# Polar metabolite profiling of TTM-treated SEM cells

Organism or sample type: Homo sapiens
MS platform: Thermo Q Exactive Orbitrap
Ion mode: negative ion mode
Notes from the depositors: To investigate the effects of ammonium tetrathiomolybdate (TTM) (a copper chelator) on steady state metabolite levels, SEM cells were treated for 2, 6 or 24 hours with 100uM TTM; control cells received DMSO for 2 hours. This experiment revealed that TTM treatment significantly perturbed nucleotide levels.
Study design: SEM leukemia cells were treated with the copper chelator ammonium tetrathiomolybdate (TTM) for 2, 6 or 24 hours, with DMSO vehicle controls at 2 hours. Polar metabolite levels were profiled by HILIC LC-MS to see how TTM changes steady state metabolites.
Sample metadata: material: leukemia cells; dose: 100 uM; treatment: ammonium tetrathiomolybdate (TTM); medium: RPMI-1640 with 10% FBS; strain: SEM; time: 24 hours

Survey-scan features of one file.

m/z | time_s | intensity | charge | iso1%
207.139 | 96 | 2.8e5 | - | -
327.180 | 96 | 2.7e5 | - | -
269.211 | 96 | 2.5e5 | - | -
283.154 | 97 | 3.0e6 | 1 | 16
267.159 | 97 | 2.5e6 | 1 | 21
265.143 | 97 | 2.0e6 | 1 | 18
195.139 | 97 | 7.2e5 | - | -
426.999 | 97 | 6.2e5 | - | -
500.277 | 97 | 4.4e5 | - | -
806.557 | 97 | 3.8e5 | - | -
318.997 | 97 | 3.8e5 | - | -
185.154 | 97 | 3.6e5 | - | -
861.615 | 97 | 3.4e5 | - | -
214.000 | 97 | 3.4e5 | - | -
288.015 | 97 | 3.0e5 | - | -
285.207 | 97 | 2.7e5 | - | -
164.017 | 97 | 2.4e5 | - | -
309.170 | 98 | 1.2e6 | - | -
239.128 | 98 | 9.5e5 | - | -
317.160 | 98 | 9.3e5 | - | -
211.134 | 98 | 6.9e5 | - | -
301.129 | 98 | 4.1e5 | - | -
135.986 | 98 | 3.3e5 | - | -
699.498 | 98 | 2.5e5 | - | -
213.149 | 98 | 2.1e5 | - | -
548.965 | 100 | 3.2e6 | - | -
269.139 | 100 | 1.6e6 | - | -
299.149 | 100 | 1.5e6 | - | -
171.139 | 100 | 1.2e6 | - | -
822.579 | 100 | 8.3e5 | - | -
297.134 | 100 | 8.2e5 | - | -
752.562 | 100 | 7.6e5 | - | -
122.991 | 100 | 5.7e5 | - | -
874.619 | 100 | 5.0e5 | - | -
285.170 | 100 | 4.3e5 | - | -
239.165 | 100 | 3.9e5 | - | -
584.356 | 100 | 3.4e5 | - | -
285.134 | 100 | 3.3e5 | - | -
394.024 | 100 | 3.0e5 | - | -
498.288 | 100 | 2.5e5 | - | -
255.160 | 101 | 1.0e6 | 1 | 19
258.007 | 101 | 8.6e5 | - | -
506.977 | 101 | 6.4e5 | - | -
223.133 | 101 | 5.0e5 | - | -
424.029 | 101 | 4.7e5 | - | -
487.986 | 101 | 4.6e5 | - | -
351.217 | 101 | 3.6e5 | - | -
582.341 | 101 | 3.6e5 | - | -
233.154 | 101 | 3.5e5 | - | -
832.573 | 101 | 2.8e5 | - | -
226.003 | 101 | 2.6e5 | - | -
332.984 | 101 | 2.3e5 | - | -
777.564 | 101 | 2.2e5 | - | -
115.003 | 101 | 2.1e5 | - | -
301.165 | 102 | 1.0e6 | - | -
744.556 | 102 | 9.3e5 | - | -
281.139 | 102 | 5.7e5 | - | -
209.154 | 102 | 5.7e5 | - | -
199.134 | 102 | 5.3e5 | - | -
315.144 | 102 | 5.3e5 | - | -
249.149 | 102 | 3.6e5 | - | -
183.139 | 102 | 3.1e5 | - | -
325.165 | 102 | 2.7e5 | - | -
392.027 | 102 | 2.7e5 | - | -
807.596 | 102 | 2.3e5 | - | -
599.319 | 102 | 2.1e5 | - | -
701.535 | 102 | 2.0e5 | - | -
157.123 | 103 | 3.3e6 | 1 | 11
253.144 | 103 | 9.4e5 | - | -
185.081 | 103 | 8.2e5 | - | -
352.980 | 103 | 5.1e5 | - | -
153.990 | 103 | 3.8e5 | - | -
255.123 | 103 | 3.7e5 | - | -
243.087 | 103 | 3.7e5 | - | -
646.615 | 103 | 3.6e5 | - | -
226.181 | 103 | 3.5e5 | - | -
270.142 | 103 | 3.1e5 | - | -
365.197 | 103 | 2.9e5 | - | -
478.293 | 103 | 2.6e5 | - | -
395.018 | 103 | 2.1e5 | - | -
422.957 | 104 | 5.9e5 | - | -
556.325 | 104 | 2.9e5 | - | -
155.107 | 104 | 2.8e5 | - | -
875.623 | 104 | 2.2e5 | - | -
323.150 | 104 | 2.2e5 | - | -
227.016 | 104 | 2.2e5 | - | -
378.986 | 105 | 1.3e6 | - | -
153.092 | 105 | 8.3e5 | - | -
229.958 | 105 | 4.0e5 | - | -
153.991 | 105 | 4.0e5 | - | -
599.500 | 105 | 3.1e5 | - | -
255.113 | 105 | 2.3e5 | - | -
830.592 | 105 | 2.1e5 | - | -
149.009 | 105 | 2.1e5 | - | -
333.091 | 106 | 3.0e6 | 1 | 19
165.040 | 106 | 1.6e6 | - | -
227.092 | 106 | 1.4e6 | - | -
289.101 | 106 | 9.3e5 | 1 | 18
165.092 | 106 | 5.5e5 | - | -
728.561 | 106 | 4.8e5 | - | -
